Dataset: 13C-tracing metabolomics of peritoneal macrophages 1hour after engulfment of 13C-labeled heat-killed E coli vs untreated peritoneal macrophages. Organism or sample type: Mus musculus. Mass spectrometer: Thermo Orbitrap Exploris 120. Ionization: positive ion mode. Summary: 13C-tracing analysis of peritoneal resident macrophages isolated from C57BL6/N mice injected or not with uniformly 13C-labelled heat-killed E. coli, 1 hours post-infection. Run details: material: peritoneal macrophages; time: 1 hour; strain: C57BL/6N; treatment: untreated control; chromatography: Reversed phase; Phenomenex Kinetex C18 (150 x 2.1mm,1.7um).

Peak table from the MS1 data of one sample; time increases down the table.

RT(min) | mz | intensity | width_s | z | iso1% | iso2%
3.73 | 707.542 | 3.2e5 | 4 | - | - | -
3.73 | 407.847 | 3.2e5 | 2 | - | - | -
3.73 | 772.586 | 1.9e5 | 2 | - | - | -
3.73 | 720.556 | 1.8e5 | 1 | - | - | -
3.73 | 674.512 | 1.3e5 | 2 | - | - | -
3.73 | 383.789 | 8.9e5 | 1 | 2 | 48 | -
3.73 | 315.929 | 3.2e5 | 2 | - | - | -
3.73 | 795.610 | 2.8e5 | 4 | - | - | -
3.73 | 167.216 | 2.0e5 | 1 | - | - | -
3.73 | 404.236 | 1.6e5 | 2 | - | - | -
3.73 | 353.801 | 1.5e5 | 2 | - | - | -
3.74 | 119.528 | 1.2e6 | 3 | - | - | -
3.74 | 169.046 | 1.2e6 | 2 | - | - | -
3.74 | 113.518 | 1.1e6 | 3 | - | - | -
3.74 | 83.536 | 1.0e6 | 2 | - | - | -
3.74 | 83.037 | 8.9e5 | 1 | - | - | -
3.74 | 354.932 | 7.7e5 | 2 | 1 | 26 | -
3.74 | 92.504 | 7.6e5 | 3 | - | - | -
3.74 | 187.981 | 7.0e5 | 1 | - | - | -
3.74 | 784.586 | 6.7e5 | 5 | 1 | 54 | -
3.74 | 78.999 | 6.0e5 | 4 | - | - | -
3.74 | 285.645 | 5.1e5 | 2 | - | - | -
3.74 | 102.553 | 5.1e5 | 1 | - | - | -
3.74 | 313.929 | 4.6e5 | 8 | - | - | -
3.74 | 177.981 | 4.4e5 | 1 | - | - | -
3.74 | 174.957 | 3.9e5 | 2 | - | - | -
3.74 | 421.278 | 3.3e5 | 1 | - | - | -
3.74 | 74.531 | 3.1e5 | 2 | - | - | -
3.74 | 74.032 | 2.7e5 | 2 | - | - | -
3.74 | 92.005 | 2.6e5 | 3 | - | - | -
3.74 | 201.972 | 2.4e5 | 2 | - | - | -
3.74 | 380.251 | 2.2e5 | 2 | - | - | -
3.74 | 95.546 | 1.9e5 | 1 | - | - | -
3.74 | 763.604 | 1.8e5 | 1 | - | - | -
3.74 | 145.954 | 1.1e6 | 2 | - | - | -
3.74 | 112.517 | 1.1e6 | 3 | - | - | -
3.74 | 120.026 | 1.1e6 | 4 | - | - | -
3.74 | 69.994 | 7.3e5 | 3 | - | - | -
3.74 | 413.266 | 7.1e5 | 4 | - | - | -
3.74 | 787.605 | 6.0e5 | 4 | - | - | -
3.74 | 101.010 | 5.4e5 | 4 | - | - | -
3.74 | 789.620 | 5.3e5 | 4 | 1 | 42 | -
3.74 | 190.978 | 5.2e5 | 2 | - | - | -
3.74 | 296.966 | 4.7e5 | 1 | - | - | -
3.74 | 128.019 | 4.5e5 | 2 | - | - | -
3.74 | 133.031 | 4.5e5 | 2 | - | - | -
3.74 | 92.006 | 4.5e5 | 2 | - | - | -
3.74 | 144.957 | 4.4e5 | 2 | - | - | -
3.74 | 183.010 | 4.2e5 | 2 | - | - | -
3.74 | 331.915 | 4.0e5 | 3 | - | - | -
3.74 | 152.047 | 4.0e5 | 2 | - | - | -
3.74 | 332.916 | 3.8e5 | 2 | - | - | -
3.74 | 98.961 | 3.7e5 | 2 | - | - | -
3.74 | 650.440 | 3.6e5 | 2 | - | - | -
3.74 | 255.939 | 3.5e5 | 2 | - | - | -
3.74 | 334.912 | 3.3e5 | 1 | - | - | -
3.74 | 169.984 | 2.7e5 | 1 | - | - | -
3.74 | 164.067 | 2.3e5 | 1 | - | - | -
3.74 | 758.570 | 1.2e6 | 4 | - | - | -
3.74 | 228.008 | 1.1e6 | 2 | - | - | -
3.74 | 91.006 | 1.0e6 | 2 | - | - | -
3.74 | 143.981 | 9.6e5 | 2 | - | - | -
3.74 | 117.960 | 9.6e5 | 7 | - | - | -
3.74 | 181.014 | 9.5e5 | 3 | - | - | -
3.74 | 108.518 | 9.4e5 | 4 | - | - | -
3.74 | 70.013 | 8.1e5 | 2 | - | - | -
3.74 | 157.988 | 7.7e5 | 2 | - | - | -
3.74 | 211.010 | 6.1e5 | 2 | - | - | -
3.74 | 163.965 | 5.7e5 | 2 | - | - | -
3.74 | 291.885 | 5.3e5 | 2 | - | - | -
3.74 | 121.023 | 4.9e5 | 2 | - | - | -
3.74 | 794.606 | 4.7e5 | 4 | - | - | -
3.74 | 423.770 | 4.7e5 | 1 | - | - | -
3.74 | 385.754 | 4.3e5 | 2 | - | - | -
3.74 | 307.900 | 4.2e5 | 5 | - | - | -
3.74 | 204.020 | 3.6e5 | 2 | - | - | -
3.74 | 402.764 | 3.4e5 | 2 | - | - | -
3.74 | 436.303 | 3.4e5 | 2 | - | - | -
3.74 | 118.029 | 3.4e5 | 3 | - | - | -
3.74 | 412.778 | 3.1e5 | 2 | - | - | -
3.74 | 145.981 | 3.0e5 | 2 | - | - | -
3.74 | 142.984 | 2.9e5 | 2 | - | - | -
3.74 | 79.997 | 2.8e5 | 2 | - | - | -
3.74 | 290.887 | 2.5e5 | 2 | - | - | -
3.74 | 125.038 | 2.5e5 | 2 | - | - | -
3.74 | 144.989 | 2.3e5 | 2 | - | - | -
3.75 | 185.997 | 9.3e5 | 3 | - | - | -
3.75 | 435.306 | 9.3e5 | 5 | 2 | 59 | -
3.75 | 91.028 | 8.6e5 | 2 | - | - | -
3.75 | 184.485 | 8.6e5 | 7 | - | - | -
3.75 | 399.266 | 8.4e5 | 2 | - | - | -
3.75 | 158.972 | 8.3e5 | 2 | - | - | -
3.75 | 123.049 | 8.3e5 | 2 | - | - | -
3.75 | 101.012 | 7.7e5 | 3 | - | - | -
3.75 | 130.035 | 6.8e5 | 2 | - | - | -
3.75 | 746.607 | 6.3e5 | 4 | - | - | -
3.75 | 82.022 | 6.1e5 | 4 | - | - | -
3.75 | 809.589 | 5.9e5 | 6 | - | - | -
3.75 | 83.039 | 5.7e5 | 2 | - | - | -
3.75 | 354.136 | 5.6e5 | 4 | - | - | -
3.75 | 154.486 | 5.1e5 | 2 | - | - | -
3.75 | 132.032 | 4.9e5 | 3 | - | - | -
3.75 | 332.911 | 4.3e5 | 5 | - | - | -
3.75 | 120.526 | 4.1e5 | 4 | - | - | -
3.75 | 463.260 | 3.6e5 | 2 | - | - | -
3.75 | 450.727 | 3.5e5 | 3 | - | - | -
3.75 | 706.595 | 3.0e5 | 3 | - | - | -
3.75 | 701.560 | 2.9e5 | 4 | - | - | -
3.75 | 116.962 | 2.7e5 | 2 | - | - | -
3.75 | 342.278 | 2.6e5 | 2 | - | - | -
3.75 | 834.602 | 2.6e5 | 3 | - | - | -
3.75 | 433.808 | 2.5e5 | 3 | - | - | -
3.75 | 744.590 | 2.5e5 | 2 | - | - | -
3.75 | 249.957 | 2.5e5 | 1 | - | - | -
3.75 | 70.991 | 2.4e5 | 2 | - | - | -
3.75 | 731.607 | 2.3e5 | 3 | - | - | -
3.75 | 104.030 | 1.1e6 | 2 | - | - | -
3.75 | 706.539 | 9.4e5 | 4 | - | - | -
3.75 | 327.919 | 8.1e5 | 2 | - | - | -
3.75 | 391.778 | 7.9e5 | 2 | 2 | 76 | -
3.75 | 246.161 | 6.8e5 | 1 | - | - | -
3.75 | 746.571 | 6.4e5 | 5 | - | - | -
3.75 | 410.762 | 6.1e5 | 2 | 2 | 48 | -
3.75 | 208.015 | 5.7e5 | 2 | - | - | -
3.75 | 163.491 | 5.1e5 | 2 | - | - | -
3.75 | 187.981 | 5.0e5 | 1 | - | - | -
3.75 | 424.766 | 4.8e5 | 4 | 2 | 64 | -
3.75 | 705.583 | 4.5e5 | 5 | - | - | -
3.75 | 174.999 | 4.4e5 | 4 | - | - | -
3.75 | 131.055 | 4.2e5 | 2 | - | - | -
3.75 | 102.509 | 4.0e5 | 3 | - | - | -
3.75 | 730.539 | 3.6e5 | 4 | 1 | 70 | -
3.75 | 92.522 | 3.3e5 | 2 | - | - | -
3.75 | 133.975 | 3.0e5 | 4 | - | - | -
3.75 | 392.732 | 2.8e5 | 4 | - | - | -
3.75 | 779.406 | 2.3e5 | 1 | - | - | -
3.75 | 404.244 | 2.3e5 | 3 | - | - | -
3.76 | 401.761 | 1.0e6 | 3 | 2 | 55 | -
3.76 | 312.943 | 7.0e5 | 3 | - | - | -
3.76 | 131.035 | 6.8e5 | 2 | - | - | -
3.76 | 421.227 | 6.2e5 | 2 | - | - | -
3.76 | 759.573 | 6.1e5 | 4 | - | - | -
3.76 | 254.148 | 5.8e5 | 3 | - | - | -
3.76 | 353.299 | 5.6e5 | 6 | - | - | -
3.76 | 131.022 | 5.6e5 | 3 | - | - | -
3.76 | 79.018 | 4.9e5 | 3 | - | - | -
3.76 | 426.319 | 4.4e5 | 2 | - | - | -
3.76 | 139.018 | 4.0e5 | 5 | - | - | -
3.76 | 478.329 | 3.5e5 | 5 | - | - | -
3.76 | 242.011 | 3.3e5 | 2 | - | - | -
3.76 | 77.500 | 3.0e5 | 2 | - | - | -
3.76 | 430.214 | 3.0e5 | 2 | - | - | -
3.76 | 786.890 | 9.3e5 | 4 | 2 | 74 | -
3.76 | 108.023 | 8.6e5 | 9 | - | - | -
3.76 | 419.756 | 6.8e5 | 4 | 2 | 38 | -
3.76 | 111.017 | 5.4e5 | 2 | - | - | -
3.76 | 102.533 | 3.8e5 | 3 | - | - | -
3.76 | 134.530 | 2.8e5 | 3 | - | - | -
3.76 | 93.503 | 2.7e5 | 2 | - | - | -
3.77 | 470.238 | 7.2e5 | 3 | 2 | 53 | -
3.77 | 175.492 | 7.1e5 | 3 | - | - | -
3.77 | 705.590 | 4.5e5 | 4 | - | - | -
3.77 | 389.727 | 4.1e5 | 4 | - | - | -
3.77 | 403.743 | 4.0e5 | 5 | - | - | -
3.77 | 524.929 | 3.3e5 | 4 | - | - | -
3.77 | 480.721 | 3.1e5 | 2 | - | - | -
3.77 | 430.748 | 2.9e5 | 4 | - | - | -
3.77 | 84.081 | 2.6e5 | 9 | - | - | -
3.77 | 449.726 | 1.2e6 | 4 | - | - | -
3.77 | 352.291 | 1.1e6 | 5 | 2 | 45 | -
3.77 | 149.988 | 1.1e6 | 3 | - | - | -
3.77 | 420.764 | 1.0e6 | 3 | 2 | 56 | -
3.77 | 431.756 | 1.0e6 | 4 | - | - | -
3.77 | 421.771 | 8.9e5 | 3 | 2 | 52 | -
3.77 | 379.251 | 7.9e5 | 4 | - | - | -
3.77 | 419.250 | 6.7e5 | 5 | 1 | 39 | -
3.77 | 401.246 | 6.5e5 | 4 | - | - | -
3.77 | 402.735 | 6.3e5 | 5 | - | - | -
3.77 | 400.748 | 5.7e5 | 6 | - | - | -
3.77 | 759.930 | 4.8e5 | 2 | 2 | 63 | -
3.77 | 472.246 | 4.5e5 | 4 | - | - | -
3.77 | 400.242 | 3.9e5 | 4 | - | - | -
3.77 | 378.745 | 3.3e5 | 5 | - | - | -
3.77 | 366.139 | 3.3e5 | 2 | - | - | -
3.77 | 161.995 | 2.4e5 | 2 | - | - | -
3.78 | 137.038 | 6.2e5 | 6 | - | - | -
3.78 | 433.298 | 4.5e5 | 6 | - | - | -
3.78 | 429.240 | 4.3e5 | 5 | 2 | 45 | -
3.78 | 441.811 | 4.1e5 | 5 | - | - | -
3.78 | 406.772 | 3.6e5 | 4 | - | - | -
3.78 | 428.269 | 3.1e5 | 4 | - | - | -
3.78 | 131.033 | 3.0e5 | 4 | - | - | -
3.78 | 406.758 | 2.9e5 | 2 | - | - | -
3.78 | 762.528 | 2.8e5 | 7 | - | - | -
3.78 | 421.278 | 2.7e5 | 2 | - | - | -
3.78 | 423.744 | 2.4e5 | 4 | - | - | -
3.78 | 196.017 | 1.2e6 | 6 | - | - | -
3.78 | 429.213 | 8.4e5 | 4 | - | - | -
3.78 | 406.748 | 8.1e5 | 5 | 2 | 49 | -
3.78 | 421.735 | 6.3e5 | 4 | - | - | -
